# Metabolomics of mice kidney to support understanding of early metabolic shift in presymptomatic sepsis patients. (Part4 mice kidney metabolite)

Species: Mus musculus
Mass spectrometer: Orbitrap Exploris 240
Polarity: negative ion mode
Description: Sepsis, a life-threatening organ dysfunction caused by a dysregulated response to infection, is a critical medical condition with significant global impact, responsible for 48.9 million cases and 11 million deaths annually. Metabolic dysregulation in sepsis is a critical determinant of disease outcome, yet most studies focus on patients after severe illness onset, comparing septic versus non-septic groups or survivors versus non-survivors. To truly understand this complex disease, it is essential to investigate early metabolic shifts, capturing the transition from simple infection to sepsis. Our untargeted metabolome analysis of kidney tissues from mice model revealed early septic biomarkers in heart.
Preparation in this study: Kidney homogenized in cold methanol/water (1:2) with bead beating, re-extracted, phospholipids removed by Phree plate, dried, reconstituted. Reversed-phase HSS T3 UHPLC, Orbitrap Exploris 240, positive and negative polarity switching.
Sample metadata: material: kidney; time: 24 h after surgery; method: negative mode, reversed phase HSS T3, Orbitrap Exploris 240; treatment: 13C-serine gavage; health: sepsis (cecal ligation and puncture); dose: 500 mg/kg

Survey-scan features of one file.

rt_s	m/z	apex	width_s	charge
126	188.949	2.2e5	5	-
126	203.014	2.1e5	4	-
126	144.959	1.7e5	4	-
126	229.972	1.6e5	5	-
126	221.012	1.5e5	3	-
126	227.973	1.3e5	4	-
126	87.009	1.3e5	4	-
126	242.979	1.0e5	4	-
126	201.038	9.8e4	3	-
127	173.963	6.1e5	4	-
127	227.937	4.6e5	4	-
127	244.968	3.9e5	4	1
127	155.952	2.6e5	4	-
127	116.929	2.4e5	12	-
127	183.947	2.2e5	4	-
127	199.978	1.8e5	4	-
127	241.974	1.7e5	4	-
127	225.958	1.2e5	4	-
127	99.926	1.0e5	5	-
127	420.916	1.0e5	5	1
129	262.087	1.1e5	4	-
129	134.865	3.0e5	16	-
129	164.836	9.6e4	9	-
130	223.918	1.5e5	11	-
130	233.947	9.9e4	11	-
131	244.130	6.6e5	4	1
131	171.947	6.0e5	10	-
131	228.099	1.6e5	4	1
131	201.957	1.3e5	4	-
131	187.109	1.0e5	4	-
133	341.984	6.5e5	4	1
133	352.013	2.9e5	4	1
133	173.093	2.3e5	4	1
133	362.042	2.0e5	4	1
133	100.934	1.7e5	8	-
134	229.874	1.5e5	10	-
135	221.842	1.3e5	10	-
136	219.845	1.9e5	10	-
137	207.837	5.0e5	6	-
137	163.847	2.0e5	6	-
137	187.874	1.3e5	7	-
137	219.863	1.2e5	6	-
137	129.867	1.1e5	8	-
138	205.840	4.6e5	6	-
138	197.902	3.7e5	8	-
138	129.936	3.3e5	4	1
138	116.929	2.9e5	11	-
138	201.958	2.4e5	3	-
138	144.923	2.3e5	3	-
138	161.850	1.9e5	6	-
138	243.968	1.7e5	3	-
138	209.834	1.5e5	6	-
138	197.808	1.5e5	10	-
138	157.968	1.4e5	3	-
138	199.899	1.3e5	8	-
138	173.963	1.3e5	3	-
138	173.926	1.2e5	4	-
138	195.811	1.1e5	10	-
138	119.908	9.9e4	3	-
138	99.926	9.9e4	3	-
138	85.947	9.9e4	4	-
138	153.913	9.7e4	9	-
138	238.875	9.4e4	8	-
138	101.934	9.3e4	4	-
138	189.871	8.8e4	6	-
140	302.987	1.9e5	3	-
140	308.885	1.9e5	6	-
140	310.882	1.7e5	6	-
140	230.966	1.2e5	4	-
140	406.959	8.9e4	6	-
140	237.055	2.3e5	3	1
140	326.964	1.8e5	5	-
141	499.058	5.7e5	3	1
141	451.905	5.7e5	4	1
141	385.983	5.6e5	4	-
141	352.022	5.2e5	3	1
141	293.975	5.2e5	4	1
141	283.945	4.9e5	3	1
141	273.917	4.8e5	3	-
141	233.953	4.1e5	3	-
141	275.913	3.5e5	3	-
141	301.982	3.2e5	3	-
141	648.109	3.1e5	3	-
141	386.991	2.9e5	3	-
141	248.976	2.9e5	5	-
141	463.999	2.5e5	4	1
141	413.064	2.5e5	3	-
141	336.992	2.4e5	4	1
141	223.924	2.3e5	4	-
141	440.038	2.2e5	3	1
141	535.034	2.1e5	3	1
141	394.016	2.1e5	3	1
141	290.987	2.1e5	4	-
141	387.979	2.0e5	3	-
141	232.931	1.6e5	6	-
141	334.977	1.4e5	3	1
141	341.993	1.3e5	3	-
141	554.951	1.3e5	3	1
141	405.899	1.3e5	4	1
141	188.941	1.3e5	6	1
141	613.050	1.3e5	3	-
141	717.884	1.1e5	4	1
141	405.028	9.1e4	3	-
141	237.940	8.9e4	3	-
142	510.005	3.1e5	5	1
142	338.972	1.2e5	5	-
142	238.948	1.1e5	5	-
142	272.909	3.7e5	6	-
142	282.937	3.2e5	5	-
142	274.906	2.5e5	6	-
142	360.953	2.0e5	6	1
142	284.934	1.2e5	5	-
142	614.838	1.1e5	6	1
142	350.925	9.8e4	6	-
143	160.842	3.5e5	6	-
143	162.839	3.2e5	6	-
143	155.874	2.5e5	5	-
143	157.872	1.7e5	5	-
143	126.881	1.1e5	5	-
143	164.836	1.1e5	5	-
144	100.934	4.6e5	3	-
144	116.929	2.5e5	6	-
144	144.923	1.2e5	5	-
145	235.076	1.1e5	4	-
146	272.173	1.2e5	4	-
148	257.819	1.1e5	28	-
149	132.868	3.8e5	8	-
149	134.865	3.2e5	8	-
149	136.863	1.2e5	8	-
149	180.900	1.1e5	16	-
149	136.910	9.4e4	12	-
149	221.842	1.6e5	28	-
149	134.988	8.8e4	90	-
151	206.973	6.8e5	18	1
151	219.845	2.8e5	28	-
151	229.874	2.0e5	15	-
151	255.822	1.1e5	29	-
151	197.808	2.7e5	12	-
151	195.811	2.0e5	11	-
151	199.805	1.2e5	13	-
152	161.850	3.6e5	9	-
152	163.847	3.5e5	13	-
152	209.834	3.1e5	9	-
152	165.844	1.1e5	9	-
152	143.884	9.7e4	14	-
154	129.936	4.1e5	4	-
154	144.923	2.2e5	5	-
154	219.863	2.0e5	9	-
154	187.874	2.0e5	14	-
154	173.926	1.6e5	6	-
154	119.908	1.5e5	5	-
154	171.947	1.2e5	6	-
154	153.913	1.2e5	15	-
154	123.878	1.1e5	15	-
154	228.846	1.1e5	8	-
154	148.879	9.4e4	15	-
154	201.957	8.7e4	5	-
155	227.894	5.6e5	15	-
155	197.902	4.5e5	15	-
155	129.867	1.6e5	15	-
155	199.899	1.5e5	15	-
155	123.902	1.4e5	16	-
155	189.871	1.4e5	15	-
155	85.947	1.3e5	6	-
155	238.875	1.2e5	14	-
155	213.873	1.2e5	9	-
155	223.902	1.1e5	15	-
155	293.885	9.8e4	6	-
155	283.856	9.1e4	9	-
156	116.929	3.0e5	6	-
157	210.958	1.5e5	7	-
157	256.963	1.1e5	6	-
158	272.958	5.3e5	7	1
158	298.906	3.1e5	8	-
158	228.968	3.0e5	6	-
158	218.939	2.6e5	8	-
158	300.903	1.9e5	7	-
158	234.934	1.1e5	8	-
158	244.963	1.1e5	6	-
158	132.868	4.7e5	6	-
158	217.931	4.0e5	4	-
158	134.865	3.8e5	6	-
158	155.874	2.3e5	6	-
158	262.015	1.9e5	6	1
158	255.906	1.6e5	3	-
158	157.872	1.5e5	6	-
158	136.863	1.5e5	6	-
158	290.010	1.3e5	6	-
158	219.928	1.2e5	4	-
158	275.907	1.1e5	6	-
158	225.934	1.0e5	4	-
158	311.883	9.3e4	6	-
158	373.890	9.0e4	6	-
159	309.989	5.5e5	4	1
159	381.943	4.4e5	4	1
159	292.871	3.0e5	6	1
159	253.909	2.5e5	4	-
159	227.960	2.2e5	6	-
159	160.842	2.1e5	12	-
159	348.888	1.9e5	4	1
